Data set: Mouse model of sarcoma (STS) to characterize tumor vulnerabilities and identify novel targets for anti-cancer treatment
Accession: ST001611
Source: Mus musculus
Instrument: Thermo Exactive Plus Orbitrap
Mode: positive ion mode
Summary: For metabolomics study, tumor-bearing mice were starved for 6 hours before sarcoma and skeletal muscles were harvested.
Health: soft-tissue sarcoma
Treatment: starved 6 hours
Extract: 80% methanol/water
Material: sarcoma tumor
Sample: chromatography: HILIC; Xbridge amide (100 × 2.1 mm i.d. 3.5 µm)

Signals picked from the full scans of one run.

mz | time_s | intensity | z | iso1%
359.164 | 637 | 3.3e4 | - | -
170.033 | 637 | 3.2e4 | - | -
211.142 | 637 | 2.9e4 | - | -
163.108 | 637 | 2.5e4 | - | -
315.188 | 637 | 2.5e4 | - | -
101.107 | 637 | 2.3e4 | - | -
331.166 | 637 | 2.1e4 | - | -
188.140 | 637 | 2.1e4 | - | -
289.054 | 637 | 1.9e4 | - | -
91.542 | 637 | 1.8e4 | - | -
223.025 | 637 | 1.8e4 | - | -
252.163 | 638 | 8.4e4 | - | -
90.055 | 638 | 8.2e4 | - | -
245.081 | 638 | 7.2e4 | - | -
70.065 | 638 | 4.5e4 | - | -
144.139 | 638 | 4.5e4 | - | -
112.076 | 638 | 4.1e4 | - | -
133.074 | 638 | 4.0e4 | - | -
209.075 | 638 | 3.3e4 | - | -
186.124 | 638 | 2.6e4 | - | -
353.147 | 638 | 1.9e4 | - | -
130.081 | 639 | 4.4e4 | - | -
225.053 | 639 | 3.4e4 | - | -
147.121 | 641 | 2.2e4 | - | -
300.690 | 642 | 4.7e5 | 2 | 30
114.092 | 642 | 4.3e5 | - | -
116.071 | 642 | 3.7e5 | 1 | 7
170.093 | 642 | 3.1e5 | - | -
101.071 | 642 | 1.8e5 | - | -
184.074 | 642 | 1.2e5 | - | -
213.075 | 642 | 9.7e4 | - | -
204.123 | 642 | 4.5e4 | - | -
158.621 | 642 | 3.8e4 | - | -
118.082 | 642 | 3.1e4 | - | -
82.065 | 642 | 2.5e4 | - | -
252.665 | 642 | 2.0e4 | - | -
176.117 | 644 | 4.6e5 | 1 | 5
158.093 | 644 | 3.3e5 | 1 | 6
130.098 | 644 | 3.3e5 | 1 | 6
197.101 | 644 | 2.4e5 | 1 | 7
347.229 | 644 | 2.4e5 | 1 | 20
125.025 | 644 | 1.5e5 | 1 | 8
325.161 | 644 | 1.4e5 | 1 | 11
123.041 | 644 | 1.2e5 | - | -
219.083 | 644 | 7.1e4 | - | -
70.065 | 644 | 6.0e4 | - | -
157.109 | 644 | 5.3e4 | - | -
292.198 | 644 | 4.1e4 | - | -
143.995 | 644 | 4.0e4 | - | -
129.074 | 644 | 3.6e4 | - | -
312.203 | 644 | 2.4e4 | - | -
251.086 | 644 | 2.3e4 | - | -
272.018 | 644 | 2.1e4 | - | -
188.176 | 644 | 2.0e4 | - | -
203.007 | 644 | 2.0e4 | - | -
131.129 | 644 | 1.9e4 | - | -
199.132 | 645 | 3.8e4 | - | -
179.090 | 645 | 3.1e4 | - | -
151.626 | 646 | 4.6e4 | - | -
114.103 | 646 | 3.6e4 | - | -
118.082 | 646 | 3.4e4 | - | -
118.090 | 646 | 2.8e4 | - | -
235.057 | 648 | 2.8e4 | - | -
257.110 | 648 | 1.9e4 | - | -
155.975 | 649 | 4.5e4 | - | -
118.083 | 649 | 2.8e4 | - | -
357.225 | 649 | 2.1e4 | - | -
173.985 | 649 | 2.0e4 | - | -
132.072 | 655 | 1.9e4 | - | -
298.188 | 660 | 6.6e4 | 1 | 13
118.082 | 670 | 3.4e4 | - | -
206.152 | 672 | 7.3e4 | 2 | 24
116.986 | 673 | 4.2e5 | - | -
118.082 | 683 | 3.8e4 | - | -
142.134 | 706 | 1.0e5 | - | -
124.025 | 726 | 3.1e5 | - | -
